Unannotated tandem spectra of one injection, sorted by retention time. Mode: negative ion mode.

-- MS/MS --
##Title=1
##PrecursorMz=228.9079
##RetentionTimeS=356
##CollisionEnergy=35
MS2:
50.604	17
54.525	18
61.707	18
64.118	16
72.917	22
86.485	18
154.975	100
173.544	28

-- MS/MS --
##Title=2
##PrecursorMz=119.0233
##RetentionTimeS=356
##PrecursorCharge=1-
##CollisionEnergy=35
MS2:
59.014	100

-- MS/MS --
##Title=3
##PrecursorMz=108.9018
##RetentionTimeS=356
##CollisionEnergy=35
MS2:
52.289	67
61.364	76
61.517	74
68.646	73
77.256	82
79.014	100
88.325	83
89.139	79
91.774	84
97.935	83

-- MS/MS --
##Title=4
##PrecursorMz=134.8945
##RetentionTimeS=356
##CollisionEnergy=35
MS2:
59.013	44
65.014	19
68.962	13
92.025	29
99.925	44
103.140	14
134.894	100

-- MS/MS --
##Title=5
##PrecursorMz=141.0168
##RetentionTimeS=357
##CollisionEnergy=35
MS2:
59.014	100

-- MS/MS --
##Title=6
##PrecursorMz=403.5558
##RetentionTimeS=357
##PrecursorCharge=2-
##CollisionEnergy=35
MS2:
78.959	100
96.969	9
134.047	41
135.050	2
158.925	12
174.980	4
211.001	5
254.947	2
272.957	6
315.022	4
336.029	5
339.077	8
346.055	3
357.088	4
381.088	5
382.550	3
399.099	3
408.012	4
461.055	4
686.141	4
728.150	7
729.153	3

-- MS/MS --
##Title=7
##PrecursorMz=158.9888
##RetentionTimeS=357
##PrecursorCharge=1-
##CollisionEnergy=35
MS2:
59.014	100
60.017	2
61.018	5
88.040	3

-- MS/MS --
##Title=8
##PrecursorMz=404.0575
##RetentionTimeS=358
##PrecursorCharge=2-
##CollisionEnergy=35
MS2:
78.959	100
96.969	9
134.047	46
135.050	3
158.925	14
174.979	3
208.038	3
211.001	7
272.956	5
315.023	4
336.028	3
339.078	7
340.081	2
346.055	4
357.089	4
381.088	5
399.099	3
408.011	5
419.044	2
461.056	4
686.141	2
728.151	6
729.154	3
730.153	2

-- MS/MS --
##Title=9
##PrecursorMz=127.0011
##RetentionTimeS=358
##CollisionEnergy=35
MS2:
59.013	100
65.902	5
65.928	6
65.930	5

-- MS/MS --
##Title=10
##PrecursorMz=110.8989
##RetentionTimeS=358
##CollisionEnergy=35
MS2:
51.025	88
59.046	92
63.022	100
76.070	94

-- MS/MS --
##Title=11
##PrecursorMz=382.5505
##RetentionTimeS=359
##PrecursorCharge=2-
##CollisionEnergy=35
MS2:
78.959	100
96.969	9
134.047	49
135.050	2
158.925	14
174.980	4
191.011	2
208.037	3
211.001	6
272.957	5
315.023	7
315.524	2
339.078	13
346.055	2
357.089	8
382.550	3
408.010	4
419.044	6
631.054	2
686.140	9
687.142	3

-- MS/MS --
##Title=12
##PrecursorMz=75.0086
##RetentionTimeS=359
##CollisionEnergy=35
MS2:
55.365	24
75.008	100

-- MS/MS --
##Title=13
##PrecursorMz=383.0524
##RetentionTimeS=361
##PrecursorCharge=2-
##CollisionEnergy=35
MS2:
78.959	100
96.969	10
134.047	44
135.050	3
158.925	13
174.980	4
191.011	2
208.038	3
211.001	6
272.957	5
315.023	4
339.078	11
346.056	3
357.089	7
408.011	3
419.044	5
686.141	7
687.143	3

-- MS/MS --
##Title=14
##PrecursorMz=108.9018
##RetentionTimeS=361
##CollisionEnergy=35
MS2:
51.203	82
62.872	86
72.454	94
73.536	78
75.114	84
82.644	90
101.365	100

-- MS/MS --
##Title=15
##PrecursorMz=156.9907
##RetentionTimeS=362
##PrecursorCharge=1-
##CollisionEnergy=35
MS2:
59.014	100

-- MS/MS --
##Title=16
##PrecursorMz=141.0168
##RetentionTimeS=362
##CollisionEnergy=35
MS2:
59.014	100

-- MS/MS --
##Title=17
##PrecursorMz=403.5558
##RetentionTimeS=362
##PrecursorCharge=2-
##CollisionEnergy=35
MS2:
78.959	100
96.969	6
134.047	43
158.925	13
173.543	7
174.980	4
208.037	3
211.001	7
254.946	2
272.957	6
315.023	4
336.028	4
339.077	9
346.056	4
357.088	6
381.089	4
382.550	3
383.051	2
408.011	5
419.043	2
461.056	6
686.142	4
728.148	8
729.155	2

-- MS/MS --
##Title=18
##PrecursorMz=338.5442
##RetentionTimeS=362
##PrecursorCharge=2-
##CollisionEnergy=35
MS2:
53.709	4
59.013	8
61.108	4
70.794	4
78.959	100
80.242	4
81.962	4
89.024	35
96.969	14
100.040	17
109.110	4
111.020	85
114.056	4
142.050	22
158.925	58
163.424	4
173.072	4
176.935	9
184.061	5
188.347	4
202.072	4
271.380	4
272.957	12
274.093	27
282.038	10
290.967	5
304.545	4
305.018	10
323.028	7
331.830	4
354.059	13
384.984	8
402.994	38
490.451	4
566.065	4
598.127	5

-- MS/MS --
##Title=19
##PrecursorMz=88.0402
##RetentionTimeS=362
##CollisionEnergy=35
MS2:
52.688	2
53.567	3
61.484	2
71.787	3
73.745	3
88.040	100

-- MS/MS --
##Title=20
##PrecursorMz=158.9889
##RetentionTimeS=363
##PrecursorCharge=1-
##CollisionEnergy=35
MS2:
59.014	100
60.017	4
61.018	5

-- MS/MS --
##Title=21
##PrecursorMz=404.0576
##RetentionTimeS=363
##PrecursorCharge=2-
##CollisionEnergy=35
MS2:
51.061	3
51.443	2
63.780	3
64.428	3
78.959	100
94.854	3
96.969	9
101.862	3
128.035	5
134.047	42
146.045	24
158.925	13
174.980	4
184.001	9
192.991	3
211.001	7
219.978	3
257.934	5
272.956	6
315.021	3
339.078	10
357.089	4
362.252	3
402.037	3
408.011	3
728.147	6
729.152	5
770.450	3

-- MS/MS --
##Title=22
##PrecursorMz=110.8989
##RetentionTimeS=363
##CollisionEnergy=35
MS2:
60.164	79
65.189	82
67.890	99
69.392	100
70.231	92
72.346	86

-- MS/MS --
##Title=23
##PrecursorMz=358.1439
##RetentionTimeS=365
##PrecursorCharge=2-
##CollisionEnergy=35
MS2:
50.520	15
66.038	12
68.258	13
69.031	14
69.151	12
73.804	13
75.048	12
78.959	19
82.125	12
83.868	12
88.040	36
94.471	12
95.854	12
100.869	12
124.040	35
128.035	31
148.131	13
150.024	13
184.002	13
184.490	12
194.582	16
202.004	13
202.072	27
214.048	14
358.143	100
655.958	14

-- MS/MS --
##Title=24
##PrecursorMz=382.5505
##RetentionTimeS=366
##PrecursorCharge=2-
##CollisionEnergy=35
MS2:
51.040	3
62.726	4
70.666	3
74.130	3
74.198	3
76.691	3
78.196	3
78.959	100
91.241	4
96.969	9
103.359	4
125.746	3
134.047	45
153.844	3
155.088	3
155.279	3
158.925	12
173.554	7
174.979	8
178.558	3
211.001	5
272.956	8
287.606	3
339.078	10
346.056	5
357.089	6
391.626	4
465.413	4
594.331	3
641.151	4
686.141	10
699.200	4

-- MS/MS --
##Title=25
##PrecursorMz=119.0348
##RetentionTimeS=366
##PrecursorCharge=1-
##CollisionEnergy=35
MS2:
59.014	100

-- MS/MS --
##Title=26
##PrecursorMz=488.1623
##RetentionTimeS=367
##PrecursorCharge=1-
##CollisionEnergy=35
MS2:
102.056	21
128.035	25
146.045	100

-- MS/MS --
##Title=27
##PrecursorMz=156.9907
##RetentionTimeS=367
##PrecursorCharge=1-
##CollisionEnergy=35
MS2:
59.014	100

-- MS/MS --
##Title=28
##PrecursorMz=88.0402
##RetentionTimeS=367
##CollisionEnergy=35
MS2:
58.079	4
60.000	4
75.075	5
88.040	100

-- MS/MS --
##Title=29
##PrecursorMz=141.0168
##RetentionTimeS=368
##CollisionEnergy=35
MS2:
59.014	100

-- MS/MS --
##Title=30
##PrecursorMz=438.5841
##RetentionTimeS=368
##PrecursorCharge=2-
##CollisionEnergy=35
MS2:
78.959	2
96.960	100

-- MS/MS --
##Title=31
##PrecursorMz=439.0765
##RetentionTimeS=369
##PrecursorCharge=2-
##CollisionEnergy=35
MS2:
78.959	3
96.960	100

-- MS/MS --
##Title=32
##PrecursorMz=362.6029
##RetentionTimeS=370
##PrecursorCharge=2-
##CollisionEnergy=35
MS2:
78.959	7
82.029	2
96.969	15
102.056	21
120.045	7
127.051	3
128.035	100
129.038	5
133.051	2
146.045	43
151.026	3
164.035	33
174.042	10
175.050	2
176.057	18
187.087	3
195.077	3
211.001	9
213.067	3
213.087	3
225.855	2
229.011	6
231.077	3
239.066	6
255.810	2
257.078	5
275.066	6
275.088	3
311.089	3
323.536	2
339.084	36
340.087	4
362.601	4
406.127	5
450.116	29
451.119	9

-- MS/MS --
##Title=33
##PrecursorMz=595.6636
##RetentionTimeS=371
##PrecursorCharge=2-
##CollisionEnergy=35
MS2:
78.959	60
88.040	4
96.969	10
111.020	14
127.051	4
128.035	5
145.061	3
158.925	36
159.077	2
163.087	2
174.980	3
176.936	6
181.098	3
207.077	5
211.001	2
272.957	21
288.120	2
305.018	10
323.028	12
331.161	2
343.994	3
384.984	19
385.986	2
402.994	40
403.998	4
442.194	14
443.197	3
460.204	3
473.188	2
586.655	5
587.156	4
595.663	100
603.262	14
604.266	5
788.331	12
789.334	5

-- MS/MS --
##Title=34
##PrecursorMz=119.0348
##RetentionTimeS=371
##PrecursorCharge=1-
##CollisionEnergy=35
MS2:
59.014	100

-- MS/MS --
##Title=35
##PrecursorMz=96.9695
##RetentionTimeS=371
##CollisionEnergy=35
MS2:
60.993	32
78.959	39
79.957	100

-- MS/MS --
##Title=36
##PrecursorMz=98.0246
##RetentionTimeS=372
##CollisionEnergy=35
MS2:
59.977	14
60.993	17
67.001	17
79.957	14
98.024	100

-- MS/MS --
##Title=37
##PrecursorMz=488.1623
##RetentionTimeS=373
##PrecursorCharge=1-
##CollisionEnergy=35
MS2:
102.056	20
128.035	23
146.045	100

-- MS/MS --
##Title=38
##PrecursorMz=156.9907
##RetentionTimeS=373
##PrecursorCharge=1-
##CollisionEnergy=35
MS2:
59.014	100

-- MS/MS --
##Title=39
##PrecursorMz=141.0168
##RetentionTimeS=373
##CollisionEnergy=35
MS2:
59.014	100

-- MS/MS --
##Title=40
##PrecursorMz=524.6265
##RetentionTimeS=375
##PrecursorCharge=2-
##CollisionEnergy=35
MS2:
78.959	71
96.969	15
108.901	4
111.020	22
127.051	5
127.087	4
128.035	41
128.071	10
158.925	48
171.077	12
173.541	5
174.979	4
176.935	8
189.088	76
190.091	5
199.071	6
272.957	28
282.109	4
300.120	26
305.017	11
323.028	19
338.914	4
384.984	28
402.994	78
403.998	8
457.192	4
461.188	13
515.622	16
516.122	10
524.626	100
628.245	5
646.258	23
647.262	6
710.788	3
860.163	5
931.125	3

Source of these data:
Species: Vibrio cholerae
Mass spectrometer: Thermo Fusion Orbitrap
Sample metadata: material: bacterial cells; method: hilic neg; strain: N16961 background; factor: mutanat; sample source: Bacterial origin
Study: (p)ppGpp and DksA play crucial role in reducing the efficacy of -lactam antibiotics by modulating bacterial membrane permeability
